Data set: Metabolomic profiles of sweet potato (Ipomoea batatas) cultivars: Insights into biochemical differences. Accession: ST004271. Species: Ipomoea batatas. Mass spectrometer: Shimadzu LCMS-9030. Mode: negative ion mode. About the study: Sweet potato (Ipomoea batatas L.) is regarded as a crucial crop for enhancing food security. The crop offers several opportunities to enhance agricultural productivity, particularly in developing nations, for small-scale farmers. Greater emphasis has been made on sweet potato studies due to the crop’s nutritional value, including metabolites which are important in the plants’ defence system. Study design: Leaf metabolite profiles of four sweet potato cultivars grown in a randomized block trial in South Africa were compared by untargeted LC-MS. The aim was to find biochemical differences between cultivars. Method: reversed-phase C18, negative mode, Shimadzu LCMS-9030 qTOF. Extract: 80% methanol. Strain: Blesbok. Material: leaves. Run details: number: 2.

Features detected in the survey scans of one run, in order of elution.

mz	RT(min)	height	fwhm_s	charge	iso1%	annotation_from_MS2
765.2095	4.13	4.8e3	6	1	48
531.1519	4.13	4.9e4	5	1	31	C26H27O12-
821.2717	4.13	2.1e4	4	1	48
911.1373	4.13	1.4e4	4	1	46
314.9800	4.13	5.7e3	5	-	-
603.1769	4.14	1.5e4	5	1	34
927.1682	4.14	1.2e4	3	1	50
813.0071	4.14	3.9e3	4	1	44
395.0085	4.14	1.9e5	5	1	19	C16H11O10S-
315.0513	4.14	1.9e4	5	1	20
488.1655	4.14	6.9e3	5	1	28
314.9732	4.14	5.8e3	3	-	-
787.2878	4.15	5.0e3	4	1	43
397.0084	4.15	1.6e4	5	-	-
497.1673	4.16	1.2e4	5	1	27	C23H29O12-
603.2095	4.17	1.5e4	6	1	33
453.1775	4.17	6.0e3	5	1	29	C22H29O10-
967.6184	4.17	1.4e4	4	1	60
945.5978	4.17	4.9e3	4	1	53
395.1279	4.18	4.8e3	5	-	-
677.4986	4.18	4.5e3	4	-	-
723.5044	4.19	8.0e4	4	1	43
557.1924	4.19	1.2e4	4	1	24
459.2245	4.19	3.9e3	9	1	29
716.4766	4.20	3.7e3	5	1	26
509.1675	4.20	1.3e4	5	-	-	C24H29O12-
713.4755	4.21	2.2e4	5	1	41
463.2553	4.21	6.3e3	15	1	28
577.2656	4.21	6.1e3	7	-	-	C30H41O11-
739.2303	4.21	3.4e3	9	-	-
311.1173	4.21	1.1e4	5	-	-
510.1712	4.21	4.0e3	5	1	34
621.2855	4.21	3.3e3	4	-	-
663.2674	4.22	2.3e4	6	1	37	C33H43O14-
465.1778	4.22	8.0e3	5	-	-
461.2400	4.22	7.2e3	19	-	-
576.2490	4.22	3.3e3	12	-	-
505.2662	4.23	1.4e4	7	1	28
619.2775	4.23	1.0e4	6	1	36	C32H43O12-
745.2735	4.24	3.4e3	8	-	-
436.1442	4.24	6.2e3	6	-	-
467.1389	4.25	5.3e3	5	1	27
559.1844	4.25	4.8e3	6	1	33	C28H31O12-
455.1602	4.25	3.3e3	4	-	-
575.2515	4.26	3.7e3	13	-	-
473.2309	4.26	3.7e3	4	-	-
895.1419	4.26	3.4e3	5	1	56
573.1625	4.26	1.2e4	4	-	-	C28H29O13-
381.0126	4.27	8.4e3	6	1	21
299.0563	4.27	3.7e3	5	1	19
619.2408	4.27	6.6e3	11	-	-
379.0135	4.27	1.0e5	5	-	-	C16H11O9S-
529.1729	4.27	5.3e3	5	1	30	C27H29O11-
493.2092	4.27	4.5e3	4	-	-
447.0011	4.28	3.9e3	5	-	-
574.1661	4.28	4.2e3	4	1	33
380.0167	4.28	1.9e4	5	-	-
753.2465	4.29	3.1e4	5	-	-
409.1180	4.29	3.5e3	5	-	-
453.1720	4.30	3.7e3	5	1	34
754.2497	4.31	1.3e4	5	1	42
579.2094	4.32	1.4e4	19	1	33	C28H35O13-
409.0241	4.32	4.6e3	6	-	-	C17H13O10S-
949.6733	4.32	3.1e4	5	1	56
349.0504	4.32	1.3e4	5	1	19
493.2290	4.33	1.6e4	7	1	30	C22H37O12-
535.2197	4.33	2.6e4	5	1	33	C27H35O11-
939.6443	4.33	1.6e4	5	1	55
439.1518	4.33	8.3e3	5	1	29
375.2030	4.33	8.1e3	4	1	25
317.1429	4.33	5.1e3	5	-	-
743.2587	4.33	3.9e3	5	-	-
577.2683	4.34	4.4e3	7	-	-
511.1828	4.34	4.0e3	5	1	29
709.3453	4.35	3.5e3	7	-	-
673.2894	4.36	5.9e3	5	1	48
715.2997	4.37	1.4e4	5	1	44
759.2899	4.37	2.6e4	5	1	45
434.2191	4.38	8.7e4	5	1	26
665.2827	4.38	1.4e4	7	-	-	C33H45O14-
456.2011	4.38	6.0e3	5	1	28
723.2360	4.39	7.1e3	5	-	-
395.1386	4.40	1.5e4	5	1	19
666.2864	4.40	5.0e3	7	-	-
621.2929	4.40	4.6e3	9	-	-	C32H45O12-
369.1687	4.41	4.3e3	7	-	-
414.1598	4.43	2.5e4	6	1	25
549.2352	4.43	7.0e3	5	1	41
436.1433	4.45	5.2e3	6	-	-
750.2784	4.45	4.2e3	7	1	56
557.1707	4.45	4.3e3	6	-	-
685.2898	4.46	4.1e3	5	-	-
475.2195	4.46	5.8e3	5	1	31
729.2793	4.46	5.6e3	5	1	40
487.2557	4.47	3.0e4	10	1	27
492.2976	4.47	8.3e3	5	1	33	C27H42NO7-
887.4255	4.47	3.6e3	5	-	-
445.2448	4.48	6.4e3	16	1	27
362.1908	4.49	3.7e3	7	-	-
803.3728	4.49	6.5e3	5	-	-
403.1979	4.50	5.1e4	7	1	22
469.1704	4.50	3.7e3	9	-	-
361.1873	4.50	1.9e4	8	-	-
713.3616	4.50	6.0e3	5	-	-
390.1929	4.51	5.2e3	5	1	36
485.2400	4.52	5.0e3	7	-	-
328.2216	4.54	3.5e3	6	-	-
295.1222	4.54	1.4e4	6	1	15
327.2179	4.55	1.6e4	7	-	-
227.1289	4.55	3.6e3	4	1	14
414.1929	4.56	9.8e3	6	1	31
225.0718	4.59	4.8e3	6	1	16
561.2713	4.59	5.6e3	8	-	-	C30H41O10-
741.2418	4.59	4.6e3	7	1	43
577.1919	4.61	5.0e3	7	1	34
647.2721	4.63	2.2e4	9	1	40	C33H43O13-
603.2809	4.63	8.0e3	19	-	-
213.1496	4.64	6.9e4	5	-	-
591.2461	4.64	6.5e3	6	1	31	C30H39O12-
281.1375	4.64	3.9e3	4	-	-
713.3617	4.64	1.1e4	6	-	-
635.2359	4.64	1.5e4	5	1	33	C31H39O14-
214.1530	4.65	9.2e3	5	1	13
714.3653	4.65	3.8e3	6	1	32
620.2986	4.67	3.3e3	6	-	-
563.3597	4.67	5.1e3	6	-	-
519.1093	4.69	3.8e3	1	-	-
549.2355	4.69	5.5e3	5	-	-	C28H37O11-
721.2200	4.70	5.1e3	6	1	41
645.2567	4.70	4.3e3	11	1	45
563.2145	4.71	1.7e5	7	1	32	C28H35O12-
757.3878	4.71	4.8e3	5	-	-
519.2246	4.72	8.6e4	7	1	29
585.1965	4.72	7.5e3	9	-	-
587.2112	4.72	5.4e3	8	1	35
683.2737	4.74	4.3e3	5	-	-
727.2635	4.75	7.0e3	5	-	-
728.2668	4.77	3.4e3	5	-	-
477.2139	4.79	5.1e4	8	1	28	C25H33O9-
207.1390	4.79	5.5e3	5	1	17
871.4201	4.80	5.4e3	7	1	48
447.2607	4.81	3.6e3	5	-	-
489.2714	4.82	1.6e4	5	1	27
581.2871	4.84	2.4e4	5	1	34
287.2229	4.85	5.4e3	5	1	15
537.2618	4.87	1.1e4	5	-	-
538.2648	4.89	4.3e3	5	-	-
293.1760	4.89	1.4e4	6	-	-
442.1912	4.93	5.4e3	6	-	-
239.0877	4.94	5.0e3	7	1	15
487.2556	4.98	3.4e4	6	1	26
649.2878	5.01	1.5e4	6	-	-	C33H45O13-
605.2979	5.02	9.0e3	6	1	38
650.2910	5.02	5.6e3	6	-	-
813.4144	5.03	3.8e3	6	1	43
447.2600	5.03	4.2e3	6	-	-
445.2449	5.06	5.0e3	6	1	28
563.2777	5.12	9.7e3	6	-	-
564.2810	5.13	4.0e3	6	-	-
698.3703	5.20	4.2e3	5	1	31
697.3668	5.21	1.1e4	6	-	-
521.2749	5.21	3.6e3	10	-	-
493.2217	5.27	8.4e3	8	1	28
575.3084	5.29	4.9e3	10	-	-
647.2723	5.31	4.2e3	6	1	39	C33H43O13-
468.2070	5.31	4.7e3	8	-	-
471.2607	5.37	3.5e3	6	1	36
286.2388	5.40	4.1e3	6	-	-
309.2074	5.42	1.2e4	6	-	-
447.2396	5.46	1.9e4	6	1	30
449.2549	5.50	1.7e4	6	1	26	C25H37O7-
471.2608	5.56	1.0e4	6	1	28
429.2500	5.57	4.1e3	10	1	29
587.2873	5.74	4.7e3	6	1	46
631.2777	5.74	8.2e3	6	-	-
431.2447	5.78	3.9e3	5	1	36
293.2124	6.01	4.0e4	6	1	20
361.2001	6.02	4.1e3	5	-	-
719.3515	6.04	4.3e3	7	1	41
493.2817	6.05	1.1e4	6	1	34
461.2553	6.05	1.0e4	6	1	29
463.2707	6.08	1.4e4	6	1	30
719.2226	6.10	6.0e3	5	-	-
557.2978	6.17	1.1e4	3	1	32
721.5557	6.18	4.0e3	1	-	-
791.3606	6.21	3.6e3	14	-	-
714.3396	6.21	1.1e4	7	-	-
723.1030	6.21	3.6e3	7	-	-
722.1259	6.21	3.6e3	4	2	94
721.5732	6.21	6.4e3	7	-	-
675.3614	6.22	9.7e4	7	1	39
397.1357	6.22	8.9e3	6	1	19
723.2247	6.22	3.8e3	6	-	-
721.3672	6.22	5.0e5	14	1	53
722.5569	6.22	5.9e3	14	2	55
772.3627	6.22	4.1e3	6	-	-
810.3192	6.22	3.7e3	13	1	34
715.3418	6.22	3.7e3	7	1	40
789.3544	6.22	2.8e4	15	-	-
795.3018	6.22	5.5e3	15	1	32
